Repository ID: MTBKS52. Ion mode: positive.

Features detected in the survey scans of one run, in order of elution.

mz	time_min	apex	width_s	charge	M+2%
575.493	15.38	2.2e1	4	-	-
583.563	15.38	2.1e1	4	-	-
603.371	15.38	1.6e1	4	-	-
540.512	15.39	5.7e1	11	-	-
284.903	15.39	3.0e1	6	-	-
528.511	15.39	2.4e1	7	-	-
640.629	15.39	1.8e1	5	-	-
703.620	15.39	1.5e1	4	-	-
510.470	15.40	5.8e1	7	-	-
610.571	15.40	4.8e1	10	1	-
142.992	15.40	3.9e1	10	-	-
586.490	15.40	2.6e1	4	-	-
597.583	15.40	2.0e1	5	-	-
571.443	15.40	1.8e1	4	-	-
646.582	15.41	3.8e1	3	-	-
603.527	15.41	2.0e1	3	-	-
839.432	15.41	2.0e1	6	-	-
702.641	15.41	1.9e1	3	-	-
592.533	15.42	6.1e1	17	-	-
632.558	15.42	4.7e1	9	-	-
548.483	15.42	4.7e1	4	-	-
496.451	15.42	4.2e1	12	-	-
660.593	15.42	3.8e1	5	-	-
484.455	15.42	3.1e1	13	-	-
317.270	15.42	2.6e1	3	-	-
587.487	15.42	2.4e1	5	-	-
689.628	15.42	1.8e1	4	-	-
117.965	15.42	1.7e1	7	-	-
505.212	15.42	2.5e1	5	-	-
651.606	15.42	2.5e1	11	-	-
515.328	15.42	2.4e1	9	-	-
569.529	15.42	2.2e1	4	-	-
600.493	15.42	2.0e1	5	-	-
514.506	15.42	1.9e1	5	-	-
550.491	15.43	6.2e1	16	-	-
566.517	15.43	6.1e1	3	-	-
622.573	15.43	5.2e1	18	-	-
588.511	15.43	4.1e1	10	-	-
337.254	15.43	3.9e1	4	-	-
628.537	15.43	2.6e1	5	-	-
525.483	15.43	2.5e1	10	-	-
509.465	15.43	1.9e1	3	-	-
572.474	15.44	2.9e1	6	-	-
666.644	15.44	2.3e1	3	-	-
583.547	15.44	2.2e1	5	-	-
559.336	15.44	2.1e1	4	-	-
167.988	15.44	1.8e1	13	-	-
687.573	15.44	1.7e1	5	-	-
695.630	15.44	1.4e1	3	-	-
243.879	15.45	7.0e1	3	-	-
565.507	15.45	3.8e1	18	-	-
384.250	15.45	1.6e1	6	-	-
578.528	15.46	5.3e1	5	-	-
577.505	15.46	4.1e1	7	-	-
630.549	15.46	3.9e1	3	-	-
563.503	15.46	3.4e1	4	-	-
605.541	15.46	3.2e1	10	-	-
480.398	15.46	2.9e1	6	-	-
663.617	15.46	2.6e1	5	-	-
704.629	15.46	2.1e1	5	-	-
545.461	15.46	1.6e1	4	-	-
576.499	15.47	5.8e1	5	-	-
383.253	15.47	5.5e1	6	-	-
648.593	15.47	5.1e1	11	-	-
535.465	15.47	3.3e1	15	-	-
555.523	15.47	2.4e1	5	-	-
492.428	15.47	2.3e1	4	-	-
156.991	15.47	1.5e1	5	-	-
522.468	15.47	6.0e1	12	-	-
186.977	15.47	6.0e1	16	-	-
621.562	15.47	4.0e1	9	-	-
684.577	15.47	1.7e1	5	-	-
229.139	15.47	1.4e1	6	-	-
313.897	15.47	1.4e1	6	-	-
548.476	15.48	5.4e1	7	-	-
498.466	15.48	3.4e1	5	-	-
603.519	15.48	2.9e1	3	-	-
575.495	15.48	2.5e1	4	-	-
547.466	15.48	1.9e1	9	-	-
466.410	15.48	1.5e1	5	-	-
500.481	15.48	1.4e1	4	-	-
632.557	15.49	4.8e1	4	-	-
638.593	15.49	4.0e1	5	-	-
537.475	15.49	2.8e1	6	-	-
146.978	15.49	2.5e1	5	-	-
673.592	15.49	2.3e1	5	-	-
641.561	15.49	1.9e1	5	-	-
538.494	15.50	6.9e1	9	-	-
540.509	15.50	6.2e1	3	1	-
243.875	15.50	6.1e1	5	-	-
484.446	15.50	2.9e1	3	-	-
537.486	15.50	2.5e1	5	-	-
284.904	15.50	2.5e1	6	-	-
729.348	15.50	2.5e1	3	-	-
668.550	15.50	1.7e1	3	-	-
512.483	15.51	4.1e1	9	-	-
614.514	15.51	3.3e1	4	-	-
589.506	15.51	2.5e1	4	-	-
639.610	15.51	2.3e1	4	-	-
103.964	15.51	2.0e1	8	-	-
